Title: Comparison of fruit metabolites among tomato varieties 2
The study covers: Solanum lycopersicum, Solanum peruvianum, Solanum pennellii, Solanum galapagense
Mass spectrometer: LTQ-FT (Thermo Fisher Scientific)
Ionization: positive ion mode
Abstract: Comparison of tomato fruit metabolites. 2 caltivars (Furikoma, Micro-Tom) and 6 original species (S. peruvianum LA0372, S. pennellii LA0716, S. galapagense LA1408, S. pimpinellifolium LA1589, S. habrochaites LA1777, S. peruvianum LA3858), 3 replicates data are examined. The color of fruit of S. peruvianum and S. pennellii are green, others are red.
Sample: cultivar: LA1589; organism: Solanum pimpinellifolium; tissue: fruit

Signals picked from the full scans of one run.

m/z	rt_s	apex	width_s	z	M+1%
435.130	1213	1.9e5	11	1	23
202.090	1214	3.4e5	7	-	-
533.187	1216	1.5e5	7	-	-
235.181	1219	3.0e5	7	-	-
235.181	1227	3.4e5	22	-	-
378.036	1229	3.7e5	111	1	14
462.177	1231	9.5e4	9	-	-
435.129	1233	1.9e5	10	1	25
609.282	1234	5.1e5	29	1	36
785.177	1234	1.3e5	8	-	-
380.033	1234	1.2e5	78	1	16
554.781	1240	6.7e5	7	2	59
1108.558	1240	5.5e5	7	1	57
652.407	1240	5.4e5	7	1	40
841.353	1240	2.5e5	11	1	41
457.156	1240	9.6e4	11	-	-
235.181	1244	3.2e5	9	1	15
769.185	1244	3.1e5	7	1	35
462.177	1244	1.1e5	7	-	-
451.124	1246	6.8e5	9	1	21
235.181	1248	3.2e5	27	-	-
446.182	1249	2.1e5	9	1	19
435.129	1251	2.8e5	7	1	18
581.152	1251	1.2e5	7	1	26
476.192	1256	1.5e5	8	1	17
841.352	1258	1.3e6	13	-	-
843.361	1258	1.4e5	13	1	19
762.210	1261	1.0e5	7	-	-
842.357	1263	5.4e5	13	-	-
909.620	1263	9.6e4	7	2	71
595.166	1266	3.6e6	8	1	29
595.155	1266	5.6e5	8	1	25
511.313	1270	9.6e4	9	-	-
831.232	1272	1.2e5	8	-	-
1046.557	1275	1.3e5	8	-	-
506.203	1277	1.3e5	10	1	20
235.181	1279	3.1e5	8	-	-
411.114	1281	2.8e5	8	-	-
235.181	1283	3.5e5	70	-	-
1345.634	1283	9.4e4	8	-	-
951.483	1285	2.7e5	7	-	-
1329.643	1285	1.5e5	11	1	48
683.184	1285	1.3e5	9	-	-
567.172	1290	4.2e5	8	1	23
1197.595	1290	9.4e4	10	1	57
204.105	1296	4.3e5	8	1	8
245.132	1296	2.2e5	9	1	12
695.293	1299	2.0e5	9	1	32
841.351	1301	6.4e5	9	1	42
581.188	1301	9.7e4	9	1	28
235.181	1309	3.2e5	11	-	-
378.035	1313	3.6e5	22	1	13
316.118	1314	2.9e5	9	1	17
537.124	1318	4.9e5	8	1	26
1092.564	1323	1.2e5	7	-	-
546.784	1323	1.1e5	7	2	42
636.412	1323	9.6e4	7	-	-
380.033	1331	1.0e5	78	1	17
1034.558	1334	6.7e5	7	1	54
578.407	1334	3.6e5	7	1	34
517.781	1334	3.3e5	7	2	48
235.181	1336	3.6e5	32	-	-
435.129	1343	4.5e6	11	1	20
869.254	1343	1.9e6	7	1	46
435.123	1343	6.9e5	11	1	18
378.038	1345	2.8e5	16	-	-
435.134	1345	2.1e5	12	-	-
776.761	1345	1.1e5	5	-	-
970.954	1345	9.8e4	9	-	-
765.558	1346	4.1e5	9	-	-
765.759	1346	3.7e5	7	-	-
765.358	1346	3.6e5	9	1	17
765.959	1346	2.8e5	7	-	-
956.696	1346	2.7e5	7	-	-
956.447	1346	2.4e5	7	2	121
957.196	1346	1.5e5	9	-	-
956.195	1346	9.9e4	9	-	-
683.188	1348	2.5e5	9	1	22
765.158	1348	1.6e5	9	1	69
235.181	1350	3.3e5	7	1	14
834.386	1350	1.2e5	7	-	-
743.138	1350	1.2e5	9	-	-
742.739	1350	9.7e4	7	-	-
928.426	1350	9.4e4	7	-	-
451.125	1351	1.5e5	7	1	22
330.134	1353	4.7e5	7	1	18
808.769	1357	1.3e5	7	-	-
808.969	1357	1.0e5	7	-	-
683.184	1359	1.3e5	10	1	29
465.140	1361	1.5e5	8	-	-
969.401	1364	1.9e5	8	1	45
235.181	1366	3.7e5	29	1	15
380.033	1366	1.1e5	41	1	15
376.039	1368	3.9e5	44	1	15
609.282	1368	3.4e5	41	-	-
342.134	1374	4.1e5	7	1	18
457.207	1375	7.1e5	10	1	23
235.181	1375	3.3e5	7	-	-
378.036	1380	3.7e5	21	-	-
1048.572	1380	2.6e5	7	1	55
524.789	1380	1.3e5	5	-	-
592.422	1380	1.3e5	7	1	32
235.181	1382	3.3e5	7	-	-
679.300	1387	2.0e5	9	1	30
142.098	1391	1.1e5	12	-	-
1093.287	1394	2.5e5	10	-	-
1093.536	1394	1.8e5	10	-	-
1457.630	1394	1.5e5	9	1	32
1457.295	1394	1.2e5	9	1	71
1093.252	1396	5.2e6	10	2	76
1093.004	1396	3.3e6	12	2	174
1092.759	1396	9.8e5	9	-	-
1093.467	1396	8.3e5	9	-	-
1093.969	1396	3.5e5	10	-	-
1456.683	1396	3.3e5	9	3	187
1456.965	1396	1.4e5	10	1	94
1093.717	1398	3.7e5	12	-	-
142.098	1398	1.0e5	12	-	-
1201.790	1399	1.3e5	9	-	-
1202.039	1399	1.2e5	7	-	-
235.181	1401	3.2e5	20	1	14
1107.219	1401	9.8e4	7	2	156
1107.503	1403	1.9e6	7	2	77
1107.254	1403	1.3e6	7	2	134
1107.006	1403	5.2e5	8	-	-
1216.041	1403	1.7e5	7	2	77
1215.792	1403	1.2e5	7	2	128
435.129	1408	2.4e6	8	1	22
679.300	1408	1.0e6	6	1	37
435.123	1408	3.6e5	8	1	18
955.257	1409	4.7e5	6	1	50
521.129	1412	5.0e6	9	1	22
521.121	1412	7.8e5	9	1	27
1041.257	1412	7.6e5	8	1	54
378.037	1414	2.9e5	8	-	-
521.137	1414	2.8e5	11	-	-
1164.047	1415	1.1e5	8	2	95
235.181	1420	3.3e5	23	-	-
703.320	1420	1.1e5	7	1	32
376.039	1424	4.0e5	33	1	14
551.140	1427	3.6e5	10	1	27
300.123	1427	2.3e5	10	1	15
521.129	1433	6.1e5	10	1	20
378.036	1433	3.6e5	10	-	-
380.033	1437	1.1e5	62	-	-
235.181	1443	3.5e5	10	1	15
376.039	1445	3.5e5	8	-	-
330.134	1452	2.8e5	7	1	18
235.181	1458	3.4e5	11	1	2
521.129	1461	3.6e5	9	1	24
235.180	1471	3.7e5	41	1	15
380.032	1480	1.2e5	50	-	-
235.180	1486	3.8e5	12	-	-
807.345	1490	2.9e5	15	1	43
224.186	1501	1.6e5	13	1	11
378.036	1510	3.6e5	10	1	15
376.039	1510	3.4e5	8	-	-
807.325	1510	1.4e5	10	1	34
807.344	1512	1.4e6	10	1	43
380.032	1520	1.1e5	34	-	-
235.180	1524	3.6e5	33	-	-
235.181	1545	3.5e5	13	-	-
284.128	1546	2.6e5	9	1	16
235.180	1552	3.7e5	36	1	14
380.032	1554	1.2e5	29	1	13
235.181	1564	3.4e5	10	1	16
235.180	1570	3.8e5	13	1	15
314.139	1572	1.8e5	8	-	-
380.032	1579	1.2e5	21	-	-
235.180	1583	3.7e5	23	1	15
541.264	1585	3.8e5	8	1	25
235.180	1606	3.7e5	13	1	14
380.032	1608	1.3e5	36	1	16
235.180	1611	3.8e5	40	1	14
235.181	1623	3.6e5	12	-	-
581.165	1630	2.0e5	9	1	32
641.186	1632	1.1e5	9	1	26
235.181	1640	3.6e5	8	1	15
235.180	1655	3.9e5	27	1	14
235.180	1690	3.9e5	29	-	-
235.181	1695	3.1e5	6	-	-
273.075	1699	3.6e6	10	1	1
274.079	1699	4.8e5	5	1	7
274.079	1700	5.0e5	11	1	7
273.077	1700	1.9e5	11	1	14
273.071	1700	1.4e5	8	1	10
235.181	1708	3.7e5	7	-	-
235.180	1712	3.5e5	13	1	2
380.032	1723	1.3e5	117	1	17
235.180	1740	4.0e5	35	1	14
235.181	1751	3.5e5	7	-	-
273.076	1751	1.6e5	8	1	19
380.032	1758	1.4e5	53	-	-
235.180	1760	4.0e5	26	1	13
380.033	1762	1.1e5	9	1	18
235.181	1768	3.8e5	8	1	15
235.181	1777	3.7e5	26	1	1
235.180	1781	3.8e5	18	1	1
235.181	1795	3.7e5	14	-	-
380.032	1797	1.3e5	43	1	16
235.181	1803	3.7e5	8	1	15
235.180	1809	3.9e5	18	-	-
380.033	1813	1.2e5	8	-	-
316.284	1822	5.4e5	7	1	17
235.180	1822	3.8e5	18	-	-
380.032	1827	1.2e5	5	-	-
235.180	1830	3.8e5	11	1	15
235.180	1836	3.9e5	24	1	15
235.181	1842	3.8e5	8	-	-
380.032	1843	1.3e5	23	1	17
235.180	1857	4.1e5	21	-	-
235.181	1860	3.6e5	8	-	-
235.180	1886	4.2e5	23	-	-
318.300	1888	1.6e6	8	1	17
235.180	1904	4.3e5	27	1	15
235.180	1914	4.5e5	16	1	15
235.181	1934	4.2e5	8	1	15
235.180	1938	4.5e5	27	-	-
380.032	1940	1.4e5	66	1	17
380.032	1974	1.4e5	20	1	17
235.180	1976	4.7e5	34	1	14
235.180	1985	4.5e5	18	-	-
235.181	2007	4.2e5	12	1	16
235.180	2011	4.9e5	35	1	13
266.232	2023	1.1e5	8	-	-
380.032	2025	1.4e5	39	1	16
235.180	2031	4.8e5	17	-	-
249.206	2037	1.2e5	13	-	-
380.032	2040	1.4e5	16	-	-
235.181	2044	4.0e5	6	-	-
387.180	2045	1.6e5	10	1	21
266.232	2047	5.1e5	22	1	12
249.206	2047	4.4e5	13	1	12
249.206	2052	3.6e5	7	-	-
249.206	2055	2.4e5	12	-	-
380.032	2063	1.6e5	10	-	-
253.085	2068	8.3e6	12	1	14
505.163	2068	1.5e6	10	1	31
294.112	2068	1.0e5	10	-	-
235.180	2072	4.0e5	10	-	-
254.089	2078	1.3e5	10	-	-
253.086	2082	3.5e5	12	-	-
380.032	2097	1.5e5	30	1	16
235.181	2108	5.2e5	9	1	14
235.181	2129	4.8e5	13	-	-
235.180	2141	5.7e5	72	1	12
376.038	2143	5.8e5	665	1	15
380.032	2143	1.8e5	48	-	-
235.181	2145	5.1e5	8	1	14
376.039	2163	5.1e5	7	1	15
329.005	2172	1.1e5	7	-	-
327.008	2174	1.3e5	17	-	-
376.039	2176	5.0e5	7	1	16
378.036	2187	5.2e5	9	-	-
235.180	2189	5.5e5	14	-	-
378.035	2198	5.1e5	7	-	-
376.039	2198	5.1e5	9	-	-
380.033	2198	1.4e5	9	-	-
376.039	2224	5.4e5	7	-	-
380.032	2225	1.7e5	48	-	-
478.293	2227	6.3e5	10	1	20
378.036	2229	4.8e5	8	-	-
235.181	2229	4.6e5	6	1	16
376.038	2247	5.6e5	29	1	14
811.418	2247	1.1e5	1159	-	-
235.181	2254	5.3e5	7	1	15
376.039	2254	5.3e5	7	-	-
478.293	2268	6.6e5	11	1	22
415.212	2281	5.6e5	12	1	22
432.239	2281	1.8e5	14	1	23
846.445	2281	1.4e5	10	1	55
1023.488	2281	1.3e5	15	1	55
790.245	2281	1.1e5	15	1	44
378.036	2299	5.5e5	13	1	1
376.039	2299	5.5e5	8	-	-
235.180	2301	5.9e5	23	1	13
376.038	2307	5.6e5	61	1	16
376.039	2311	4.7e5	8	-	-
235.180	2322	5.8e5	16	-	-
380.033	2322	1.7e5	188	-	-
520.340	2328	8.8e5	13	1	27
520.332	2328	1.1e5	11	1	28
376.039	2355	5.3e5	8	-	-
378.036	2355	5.1e5	8	-	-
235.181	2355	5.1e5	10	-	-
235.181	2361	6.0e5	47	1	13
376.038	2361	5.6e5	40	1	13
378.035	2367	5.5e5	16	1	14
235.181	2371	4.7e5	7	-	-
235.181	2374	5.9e5	8	-	-
520.340	2379	9.5e5	13	1	26
520.332	2379	1.2e5	13	1	25
378.035	2390	5.5e5	42	-	-
454.293	2396	1.1e6	13	1	23
756.557	2410	1.2e5	382	-	-
376.038	2416	5.6e5	66	-	-
235.181	2417	6.0e5	46	1	14
480.309	2421	3.4e5	12	1	23
758.570	2427	5.1e5	570	1	43
376.038	2431	5.5e5	27	-	-
378.035	2438	5.5e5	31	-	-
235.181	2451	6.1e5	27	-	-
378.035	2464	5.9e5	56	-	-
480.310	2472	1.9e5	12	1	21
540.613	2484	1.2e5	1078	-	-
376.038	2489	6.0e5	56	-	-
235.181	2498	6.5e5	54	-	-
380.033	2514	1.4e5	12	1	17
540.947	2524	1.0e5	779	-	-
376.038	2526	5.8e5	52	-	-
235.181	2539	6.3e5	45	-	-
378.035	2553	6.0e5	72	1	14
496.340	2577	1.0e6	19	1	24
380.033	2579	1.5e5	11	1	17
496.333	2579	1.2e5	20	1	22
378.035	2580	5.7e5	22	-	-
235.181	2596	6.2e5	6	-	-
522.356	2597	6.8e5	17	1	27
376.038	2597	6.0e5	74	1	14
522.348	2599	1.0e5	17	1	22
235.181	2607	6.4e5	74	-	-
378.036	2615	5.5e5	13	-	-
295.227	2618	1.7e5	10	1	16
378.035	2622	5.8e5	35	-	-
376.038	2634	6.1e5	20	-	-
378.035	2634	6.0e5	42	-	-
378.035	2676	6.0e5	26	-	-
376.038	2679	6.3e5	91	-	-
235.181	2689	6.0e5	7	1	1
378.035	2691	5.9e5	13	-	-
522.356	2694	2.8e5	25	1	26
236.184	2694	9.6e4	62	1	9
378.035	2702	6.3e5	49	-	-
378.036	2718	6.0e5	13	-	-
235.181	2725	6.9e5	109	-	-
380.033	2734	1.8e5	204	-	-
376.038	2740	6.5e5	43	1	14
235.181	2743	7.3e5	43	-	-
378.035	2745	6.3e5	21	1	15
378.035	2758	6.2e5	20	-	-
235.181	2765	6.3e5	7	-	-
376.038	2782	6.5e5	19	-	-
236.184	2782	9.6e4	62	-	-
235.181	2784	7.3e5	19	1	13
378.035	2784	6.3e5	21	-	-
378.035	2793	6.2e5	26	-	-
376.038	2800	6.2e5	177	1	14
378.035	2822	6.0e5	26	1	14
235.181	2851	7.4e5	122	-	-
378.035	2851	6.0e5	40	-	-
740.524	2851	5.3e5	104	1	42
380.033	2851	1.8e5	99	1	15
235.181	2854	6.0e5	7	-	-
378.035	2871	5.7e5	27	1	15
236.184	2876	9.6e4	7	-	-
236.184	2899	9.7e4	77	-	-
378.035	2901	6.2e5	24	-	-
235.181	2928	7.0e5	47	-	-
378.035	2933	6.1e5	42	-	-
236.184	2938	9.4e4	15	1	10
236.184	2947	9.4e4	15	-	-
378.035	2957	6.0e5	22	1	14
739.512	2957	1.4e5	80	-	-
235.181	2962	7.2e5	78	1	13
738.508	2965	3.2e5	85	-	-
376.038	2989	6.0e5	66	-	-
378.035	2989	5.9e5	59	-	-
378.036	3004	5.2e5	7	-	-
378.036	3011	5.4e5	7	-	-
236.184	3022	9.9e4	52	-	-
235.181	3041	6.9e5	65	-	-
376.038	3041	6.0e5	61	1	15
236.184	3057	9.8e4	35	-	-
236.184	3079	9.6e4	22	-	-
378.036	3081	5.7e5	9	1	13
378.035	3085	6.0e5	48	-	-
378.036	3089	5.6e5	7	1	16
376.038	3092	5.8e5	26	-	-
235.180	3094	6.7e5	9	1	14
378.035	3153	6.1e5	53	-	-
235.181	3160	7.0e5	159	1	12
376.038	3160	6.0e5	106	1	14
1123.682	3178	2.1e5	219	-	-
378.035	3180	5.7e5	16	-	-
1124.686	3186	1.3e5	222	-	-
378.035	3189	5.4e5	24	-	-
376.038	3211	5.1e5	58	-	-
378.035	3224	5.2e5	22	-	-
378.035	3233	5.1e5	58	-	-
378.036	3247	5.1e5	9	1	14
376.039	3247	5.0e5	7	-	-
378.036	3258	4.9e5	14	-	-
235.181	3293	6.3e5	36	1	14
378.035	3293	5.0e5	25	-	-
609.289	3302	1.2e6	10	1	30
376.042	3302	8.0e5	10	1	17
810.436	3302	5.2e5	10	-	-
540.620	3302	4.0e5	11	3	95
380.037	3302	2.3e5	9	1	16
376.038	3305	1.0e6	13	1	13
